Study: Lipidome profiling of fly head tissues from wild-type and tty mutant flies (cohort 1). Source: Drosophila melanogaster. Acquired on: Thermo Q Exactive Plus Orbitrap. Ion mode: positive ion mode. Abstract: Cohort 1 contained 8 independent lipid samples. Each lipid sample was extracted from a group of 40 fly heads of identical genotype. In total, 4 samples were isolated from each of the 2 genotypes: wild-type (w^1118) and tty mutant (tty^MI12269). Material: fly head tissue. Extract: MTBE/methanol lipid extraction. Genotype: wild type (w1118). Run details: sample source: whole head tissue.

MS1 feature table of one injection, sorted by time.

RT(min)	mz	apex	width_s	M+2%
7.44	479.110	1.3e5	12	9
7.47	307.248	1.6e5	61	-
7.49	324.275	7.9e4	60	-
7.50	696.265	1.7e5	12	-
7.51	307.152	6.9e4	48	-
7.53	590.207	5.3e4	17	-
7.54	393.258	1.5e5	13	-
7.54	480.363	1.2e5	13	-
7.55	409.281	2.6e5	13	-
7.55	522.365	6.5e4	12	-
7.55	464.196	5.3e4	11	-
7.57	479.359	4.2e5	13	-
7.57	438.271	1.0e5	13	-
7.60	412.152	6.8e4	13	-
7.62	390.170	1.2e5	12	-
7.62	336.157	9.5e4	12	32
7.63	372.160	8.3e4	12	-
7.64	354.285	1.2e5	46	-
7.64	479.196	5.0e4	13	-
7.65	633.351	8.9e4	13	-
7.65	325.159	6.2e4	12	-
7.65	396.217	5.5e4	15	-
7.69	343.295	1.6e5	15	-
7.70	474.298	5.5e5	13	-
7.70	405.223	1.4e5	12	-
7.70	425.149	1.6e5	11	-
7.71	331.130	5.8e4	15	-
7.72	475.301	1.5e5	13	-
7.72	409.237	9.6e4	19	13
7.74	332.280	5.3e4	34	-
7.75	418.235	1.1e5	13	-
7.75	389.199	9.6e4	11	-
7.75	484.254	6.5e4	18	-
7.76	460.282	7.1e4	15	-
7.77	301.216	6.9e4	31	-
7.77	344.136	6.1e4	11	-
7.78	304.285	3.2e5	20	-
7.79	382.316	1.6e5	40	-
7.80	343.133	2.4e5	12	-
7.82	373.177	1.1e5	12	-
